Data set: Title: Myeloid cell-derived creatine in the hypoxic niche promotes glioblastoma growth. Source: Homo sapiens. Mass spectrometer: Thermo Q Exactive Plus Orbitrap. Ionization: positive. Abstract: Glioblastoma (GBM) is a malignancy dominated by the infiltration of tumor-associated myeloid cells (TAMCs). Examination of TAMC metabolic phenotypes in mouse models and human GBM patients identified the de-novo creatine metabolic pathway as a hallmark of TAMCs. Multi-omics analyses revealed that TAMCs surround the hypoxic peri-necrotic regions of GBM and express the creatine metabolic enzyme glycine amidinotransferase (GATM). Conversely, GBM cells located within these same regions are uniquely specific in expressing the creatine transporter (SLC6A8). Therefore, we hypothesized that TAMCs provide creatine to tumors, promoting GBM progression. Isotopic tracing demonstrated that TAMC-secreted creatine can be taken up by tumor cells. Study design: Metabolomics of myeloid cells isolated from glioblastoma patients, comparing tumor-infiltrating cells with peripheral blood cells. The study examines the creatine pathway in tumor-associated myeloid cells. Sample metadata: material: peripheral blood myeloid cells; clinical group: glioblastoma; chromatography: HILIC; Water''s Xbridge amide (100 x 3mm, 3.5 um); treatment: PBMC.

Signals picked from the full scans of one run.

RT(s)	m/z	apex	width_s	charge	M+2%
76	145.1335	1.2e4	15	-	-
76	254.9611	1.2e4	17	-	-
76	81.0368	1.2e4	11	-	-
76	170.0810	9.4e3	9	-	-
76	164.0919	9.4e3	9	-	-
76	75.0997	7.8e3	13	-	-
78	165.1134	1.4e4	21	-	-
78	302.2434	1.1e4	55	-	-
78	225.0292	1.0e4	9	-	-
79	117.1134	3.0e5	29	-	-
79	77.0709	3.6e4	59	-	-
79	264.7554	1.8e4	99	-	-
79	405.2099	1.7e4	32	-	-
79	334.6929	1.6e4	79	-	-
79	223.0526	1.0e4	34	-	-
79	421.0477	1.0e4	25	-	-
81	376.9316	2.1e4	86	-	-
81	121.9696	1.3e4	51	-	-
81	468.5813	1.2e4	36	-	-
81	139.0502	1.1e4	19	-	-
81	143.1178	9.3e3	11	-	-
83	262.9778	1.8e4	49	-	-
83	112.1121	1.1e4	13	-	-
85	339.0173	1.7e4	57	-	-
85	392.9061	1.1e4	19	-	-
85	210.8726	9.5e3	15	-	-
85	105.0739	8.8e3	19	-	-
87	74.0600	1.8e5	124	1	-
87	83.0674	2.0e4	9	-	-
87	433.2410	1.6e4	26	-	-
87	96.0569	1.4e4	13	-	-
87	176.8752	1.1e4	15	-	-
87	101.1153	1.0e4	13	-	-
87	112.0869	9.5e3	11	-	-
87	65.0262	8.8e3	19	-	-
89	81.0470	5.4e4	15	-	-
89	179.1180	9.6e3	21	-	-
89	299.1001	7.8e3	19	-	-
91	84.0573	1.3e5	42	-	-
91	126.0549	4.4e4	126	-	-
91	218.0335	1.5e4	19	-	-
91	380.6721	1.1e4	10	-	-
91	159.0916	8.1e3	17	-	-
93	83.0692	3.3e4	23	-	-
93	304.7425	1.6e4	34	-	-
93	210.1233	1.2e4	11	-	-
93	168.1131	1.1e4	16	-	-
95	228.8129	1.8e4	46	-	-
95	160.0968	1.2e4	34	-	-
95	71.0686	9.0e3	16	-	-
97	150.0582	5.0e4	54	-	-
97	185.0921	2.2e4	19	-	-
97	509.2868	1.4e4	44	-	-
97	249.1346	1.2e4	11	-	-
97	102.0743	9.7e3	25	-	-
99	236.9152	3.3e4	75	-	-
99	122.5470	2.3e4	58	-	-
99	149.0709	2.1e4	48	-	-
99	318.7192	1.9e4	27	-	-
99	124.0239	1.5e4	53	-	-
99	156.1382	1.3e4	32	-	-
99	156.9838	1.3e4	71	-	-
99	81.0365	1.2e4	33	-	-
99	371.0912	1.2e4	10	-	-
99	230.1750	9.7e3	19	-	-
99	196.1180	9.4e3	27	-	-
99	374.6547	9.1e3	11	-	-
100	96.0572	1.8e4	23	-	-
100	174.1124	1.7e4	31	-	-
100	156.1019	1.7e4	39	-	-
100	82.0522	1.3e4	27	-	-
100	407.0492	1.3e4	25	-	-
100	238.9820	1.1e4	17	-	-
100	239.9768	1.1e4	14	-	-
100	160.9014	1.1e4	19	-	-
100	328.1965	9.6e3	14	-	-
102	188.8254	4.3e4	86	-	-
102	366.9748	1.7e4	21	-	-
102	345.7382	1.5e4	16	-	-
102	156.0905	1.4e4	23	-	-
102	182.0254	1.2e4	40	-	-
102	129.0739	1.1e4	21	-	-
102	140.0706	9.1e3	20	-	-
104	246.7841	4.1e4	57	-	-
104	115.0946	1.8e4	46	-	-
104	123.9714	1.5e4	17	-	-
104	138.0549	1.4e4	13	-	-
104	156.8775	1.3e4	31	-	-
104	178.1225	1.3e4	25	-	-
106	112.8957	3.8e5	25	-	-
106	67.0418	3.4e5	12	-	-
106	83.0803	2.3e4	40	-	-
106	186.1125	1.9e4	23	-	-
106	97.0396	1.7e4	73	-	-
106	378.6748	1.5e4	130	-	-
106	154.0973	1.4e4	31	-	-
106	265.8197	1.3e4	21	-	-
106	435.3155	1.2e4	27	-	-
106	680.4770	1.1e4	18	-	-
106	372.6575	1.1e4	16	-	-
